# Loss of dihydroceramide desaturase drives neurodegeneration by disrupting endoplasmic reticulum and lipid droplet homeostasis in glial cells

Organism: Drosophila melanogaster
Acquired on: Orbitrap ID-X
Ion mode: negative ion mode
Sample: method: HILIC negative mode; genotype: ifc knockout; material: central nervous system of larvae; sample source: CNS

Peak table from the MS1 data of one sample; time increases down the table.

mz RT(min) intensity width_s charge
138.941 1.80 2.1e3 20 -
85.029 1.83 1.6e4 72 -
456.240 1.83 1.3e4 5 -
128.033 1.83 1.3e4 9 -
116.035 1.83 1.0e4 22 -
130.051 1.83 9.2e3 7 -
112.051 1.83 8.4e3 36 -
91.021 1.83 6.6e3 12 -
117.055 1.83 6.3e3 7 -
171.032 1.83 6.0e3 9 -
102.056 1.83 5.7e3 11 -
79.030 1.83 5.6e3 11 -
163.061 1.83 5.5e3 11 -
189.077 1.83 5.4e3 11 -
134.045 1.83 5.3e3 7 -
269.212 1.83 4.9e3 63 -
143.107 1.83 4.4e3 12 -
111.056 1.83 4.2e3 9 -
203.093 1.83 4.1e3 14 -
93.019 1.83 3.8e3 12 -
159.067 1.83 3.5e3 31 -
127.051 1.83 3.3e3 20 -
112.040 1.83 3.0e3 12 -
155.008 1.83 2.8e3 13 -
118.030 1.83 2.7e3 27 -
158.047 1.83 2.5e3 66 -
255.088 1.83 2.3e3 16 -
127.015 1.83 2.2e3 90 -
115.030 1.83 2.1e3 38 -
175.061 1.83 2.0e3 18 -
140.035 1.83 1.9e3 93 -
185.118 1.83 1.9e3 14 -
80.975 1.83 1.9e3 11 -
357.089 1.86 1.9e4 7 -
324.194 1.86 1.7e4 9 1
227.202 1.86 1.1e4 72 -
87.045 1.86 1.0e4 68 -
88.004 1.86 9.8e3 53 -
199.170 1.86 7.6e3 66 -
154.947 1.86 6.9e3 18 -
171.139 1.86 6.6e3 18 -
101.061 1.86 6.1e3 14 -
114.019 1.86 6.0e3 11 -
114.056 1.86 5.4e3 12 -
92.021 1.86 5.4e3 20 -
241.217 1.86 5.2e3 78 -
105.046 1.86 4.5e3 29 -
161.045 1.86 4.0e3 18 -
155.046 1.86 3.8e3 22 -
159.066 1.86 3.7e3 18 -
336.327 1.86 3.6e3 39 -
154.026 1.86 3.4e3 14 -
241.108 1.86 3.0e3 20 -
165.030 1.86 2.7e3 42 -
85.029 1.86 2.6e3 85 -
108.045 1.86 2.0e3 36 -
255.229 1.89 2.1e4 50 -
74.025 1.89 2.1e4 74 -
165.019 1.89 2.1e4 9 -
283.259 1.89 1.8e4 7 -
75.009 1.89 1.5e4 29 -
171.102 1.89 5.7e3 26 -
93.019 1.89 4.3e3 48 -
115.076 1.89 4.0e3 16 -
81.046 1.89 3.5e3 22 -
141.030 1.89 3.3e3 16 -
185.154 1.89 2.6e3 22 -
185.082 1.89 2.6e3 40 -
117.030 1.89 2.3e3 14 -
146.025 1.89 2.3e3 61 -
84.020 1.89 2.0e3 16 -
281.243 1.89 1.9e3 44 -
254.221 1.89 1.9e3 46 -
95.980 1.92 2.0e4 70 1
82.030 1.92 9.8e3 68 -
168.998 1.92 9.1e3 7 -
339.123 1.92 6.3e3 11 -
169.098 1.92 5.9e3 24 -
159.031 1.92 5.6e3 26 -
123.902 1.92 5.2e3 16 -
302.001 1.92 4.6e3 11 -
101.024 1.92 4.4e3 7 -
102.020 1.92 4.1e3 31 -
142.041 1.92 4.1e3 20 -
162.982 1.92 3.9e3 20 -
95.979 1.92 3.7e3 76 -
150.017 1.92 3.6e3 22 -
132.020 1.92 3.6e3 13 -
279.060 1.92 3.4e3 9 -
129.092 1.92 2.9e3 18 -
327.997 1.92 2.8e3 9 -
91.040 1.92 2.8e3 14 -
136.040 1.92 2.8e3 16 -
112.040 1.92 2.7e3 15 -
257.078 1.92 2.0e3 11 -
236.105 1.92 1.9e3 25 -
149.060 1.92 1.9e3 37 -
96.977 1.95 1.4e4 72 -
99.019 1.95 8.8e3 24 -
76.969 1.95 5.5e3 33 -
